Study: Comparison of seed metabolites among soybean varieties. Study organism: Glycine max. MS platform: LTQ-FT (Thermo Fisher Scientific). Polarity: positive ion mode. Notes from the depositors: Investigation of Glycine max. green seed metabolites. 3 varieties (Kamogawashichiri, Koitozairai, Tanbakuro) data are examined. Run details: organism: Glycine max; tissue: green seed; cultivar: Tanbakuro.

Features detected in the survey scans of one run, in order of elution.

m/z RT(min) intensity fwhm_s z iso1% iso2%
641.206 6.91 4.3e4 5 1 24 -
641.180 6.91 3.8e4 5 - - -
321.099 6.91 3.7e4 7 2 26 -
664.117 6.91 2.4e4 7 1 25 -
290.141 6.91 1.0e4 5 - - -
321.092 6.91 8.7e3 7 - - -
492.157 6.94 1.5e4 7 - - -
460.203 6.97 1.0e4 14 - - -
322.107 7.00 5.5e4 10 1 15 -
664.224 7.00 1.1e4 7 - - -
322.111 7.00 1.1e4 9 - - -
322.100 7.00 1.0e4 9 - - -
322.114 7.00 7.9e3 9 - - -
304.151 7.16 1.3e4 19 1 8 -
230.990 7.23 7.9e3 18 - - -
342.086 7.35 5.7e3 12 - - -
492.175 7.39 2.1e4 15 1 10 -
1139.655 8.35 7.7e3 151 - - -
322.107 11.25 5.0e4 12 1 19 5
643.207 11.25 9.9e3 12 1 9 -
322.100 11.25 9.5e3 12 1 15 27
322.111 11.25 7.8e3 12 1 10 -
1118.726 11.51 7.6e3 129 - - -
304.151 11.64 3.1e4 13 - - -
304.154 11.64 7.1e3 13 - - -
474.219 11.68 6.0e3 18 - - -
641.191 12.09 3.4e5 7 1 25 5
321.099 12.09 9.7e4 7 2 31 -
641.205 12.09 5.3e4 7 1 24 18
321.092 12.09 2.0e4 7 - - -
320.592 12.09 1.3e4 7 - - -
321.103 12.09 1.3e4 10 2 21 -
320.588 12.09 1.1e4 7 - - -
322.097 12.09 7.9e3 7 - - -
320.595 12.09 7.1e3 9 - - -
173.128 12.09 7.0e3 5 - - -
320.598 12.09 6.0e3 7 - - -
641.180 12.12 2.6e4 12 1 49 -
173.128 12.12 6.1e3 9 - - -
485.140 13.23 3.3e4 14 1 21 -
485.124 13.23 6.8e3 14 1 26 -
235.180 13.28 6.9e3 60 - - -
552.143 13.33 1.1e4 11 1 21 -
235.181 13.86 6.0e3 12 - - -
207.113 14.10 1.2e4 11 - - -
166.086 14.10 9.6e3 13 - - -
166.086 14.10 7.6e3 13 - - -
556.167 14.10 5.6e3 11 - - -
235.180 14.37 6.9e3 37 - - -
566.209 14.46 9.4e3 14 1 48 -
235.180 14.93 7.4e3 48 - - -
702.331 15.03 2.5e4 11 1 35 -
773.368 15.08 3.2e4 11 1 37 -
773.327 15.08 5.7e3 11 1 30 -
434.166 15.30 9.8e3 14 - - -
811.419 15.59 5.6e3 375 - - -
739.188 15.87 1.7e4 17 1 43 12
756.214 15.87 9.6e3 17 1 30 -
406.164 15.92 6.8e3 11 - - -
445.233 16.01 6.8e3 13 - - -
445.229 16.05 2.7e4 10 1 32 -
1118.725 16.05 1.0e4 249 1 62 -
235.180 16.05 8.8e3 36 - - -
462.234 16.22 1.6e4 10 1 27 -
445.207 16.22 1.1e4 10 1 36 -
427.196 16.22 7.4e3 10 - - -
649.297 16.30 1.1e5 9 1 29 8
649.268 16.30 1.7e4 9 1 39 -
649.314 16.30 1.5e4 12 - - -
324.642 16.30 6.1e3 9 - - -
205.097 16.33 9.0e4 13 1 8 -
205.094 16.33 1.5e4 13 1 11 -
246.123 16.33 8.0e3 11 - - -
1305.793 16.33 7.2e3 11 1 64 -
205.098 16.37 9.3e4 9 1 8 -
205.100 16.37 2.2e4 9 - - -
409.188 16.37 1.7e4 9 1 45 -
205.095 16.37 1.5e4 11 1 11 -
246.124 16.37 7.1e3 11 - - -
409.194 16.37 6.0e3 9 - - -
625.276 16.37 5.8e3 688 - - -
235.181 16.51 6.7e3 9 - - -
449.112 16.51 6.0e3 21 - - -
449.107 16.55 2.1e4 14 1 44 -
467.119 16.55 9.0e3 9 - - -
565.188 16.59 6.0e3 12 - - -
565.176 16.63 4.7e4 10 1 17 -
568.261 16.63 5.8e3 10 - - -
464.140 16.85 7.6e3 11 - - -
380.032 17.04 6.5e3 104 - - -
810.918 17.08 1.1e4 479 - - -
235.182 17.08 7.3e3 11 - - -
1118.724 17.32 1.2e4 78 1 57 18
748.318 17.58 1.1e4 10 - - -
1139.654 17.58 6.2e3 71 1 65 -
360.144 17.62 2.2e4 12 1 19 -
235.180 17.62 1.0e4 37 - - -
579.149 17.82 1.2e5 13 1 57 9
579.127 17.82 1.9e4 13 1 37 7
1157.293 17.82 8.6e3 9 1 76 34
1174.320 17.82 8.2e3 13 1 64 32
580.177 17.82 6.8e3 13 - - -
579.164 17.85 7.6e3 20 - - -
967.323 17.89 1.3e4 11 1 54 15
984.350 17.89 1.2e4 13 1 58 -
235.180 17.92 1.1e4 24 - - -
406.200 17.92 7.2e3 11 1 23 -
406.207 17.96 6.6e4 11 1 22 -
794.381 17.96 5.4e4 9 1 40 -
777.354 17.96 3.9e4 9 - - -
227.128 17.96 2.4e4 15 1 18 -
389.180 17.96 1.5e4 11 1 25 -
406.196 17.96 1.2e4 11 1 14 -
380.032 17.96 6.8e3 107 - - -
389.184 17.96 6.2e3 9 - - -
235.181 18.07 9.5e3 9 - - -
451.123 18.11 1.6e5 13 1 23 2
901.240 18.11 3.3e4 11 1 48 18
451.110 18.11 2.4e4 13 1 10 -
918.268 18.11 2.1e4 13 1 57 28
1351.357 18.11 1.6e4 9 1 74 28
449.107 18.11 1.2e4 11 1 38 98
225.559 18.11 8.4e3 13 2 20 -
452.113 18.11 6.0e3 13 - - -
225.562 18.11 5.6e3 11 2 29 -
468.150 18.15 6.2e3 16 - - -
408.223 18.26 8.0e3 12 - - -
519.244 18.30 8.0e3 10 - - -
481.098 18.35 5.6e3 18 1 33 -
589.250 18.39 1.1e4 11 - - -
1118.724 18.39 1.0e4 26 1 72 20
235.180 18.44 9.9e3 42 - - -
867.212 18.49 2.1e4 13 1 46 15
387.202 18.49 8.6e3 16 - - -
584.255 18.57 2.3e4 10 - - -
405.176 18.57 9.9e3 10 - - -
695.255 18.61 6.2e3 10 - - -
679.260 18.65 1.9e4 9 1 56 -
406.207 18.65 9.6e3 9 - - -
145.542 18.69 7.4e3 13 - - -
291.086 18.72 1.1e5 11 1 21 1
291.080 18.72 2.1e4 13 1 16 -
581.166 18.72 1.9e4 11 1 12 -
598.192 18.72 1.7e4 13 1 30 -
291.090 18.72 1.5e4 16 1 21 11
291.075 18.72 1.4e4 13 1 14 -
871.245 18.72 1.2e4 11 1 63 22
888.272 18.72 1.1e4 13 1 50 15
145.542 18.72 7.4e3 9 - - -
765.261 18.76 8.9e3 9 - - -
1362.197 19.01 1.1e4 19 - - -
1361.695 19.01 7.0e3 16 3 126 -
1361.528 19.01 5.9e3 19 2 151 -
235.181 19.14 9.9e3 36 1 19 -
1361.862 19.14 9.0e3 21 1 24 -
624.287 19.23 3.3e4 11 1 28 4
741.225 19.23 9.8e3 11 - - -
1139.654 19.23 6.8e3 86 - - -
492.208 19.40 2.2e4 11 1 14 -
475.181 19.40 1.5e4 13 1 23 -
235.181 19.45 1.1e4 34 - - -
1140.658 19.53 5.6e3 47 - - -
417.118 19.58 1.5e4 10 1 28 -
490.228 19.66 8.1e3 11 - - -
447.128 19.79 8.0e3 10 - - -
867.212 19.88 7.5e3 12 - - -
611.161 19.96 9.1e3 10 - - -
704.277 20.00 8.6e3 10 - - -
235.181 20.22 9.7e3 11 1 18 -
579.150 20.31 4.4e4 10 - - -
580.154 20.31 3.0e4 10 1 14 -
579.127 20.31 7.7e3 10 1 39 -
469.182 20.31 6.0e3 13 - - -
579.164 20.31 5.9e3 15 - - -
614.172 20.39 1.8e4 13 1 20 -
597.144 20.39 9.7e3 13 1 57 -
519.113 20.43 2.0e4 10 - - -
790.313 20.47 8.2e3 8 - - -
235.182 20.61 9.5e3 11 1 20 -
435.129 20.65 1.4e4 11 - - -
567.136 20.65 1.2e4 14 1 45 -
584.162 20.65 1.1e4 14 1 19 -
235.180 20.70 1.2e4 36 1 17 -
531.244 20.74 1.1e4 10 - - -
465.103 20.79 4.1e4 10 1 17 -
465.088 20.79 6.6e3 10 - - -
465.110 20.79 5.7e3 13 - - -
537.124 20.91 9.9e3 13 1 15 -
554.150 20.91 6.4e3 10 - - -
681.167 20.96 1.1e4 13 - - -
235.181 21.08 1.1e4 10 - - -
1111.393 21.20 7.1e3 18 1 54 -
503.077 21.20 7.1e3 10 - - -
251.564 21.20 5.8e3 10 - - -
503.118 21.23 4.3e5 12 1 22 2
1005.231 21.23 1.2e5 10 1 60 20
503.101 21.23 5.6e4 12 1 12 2
251.555 21.23 2.0e4 12 2 18 -
251.557 21.23 1.9e4 12 2 18 -
251.560 21.23 1.5e4 10 2 18 -
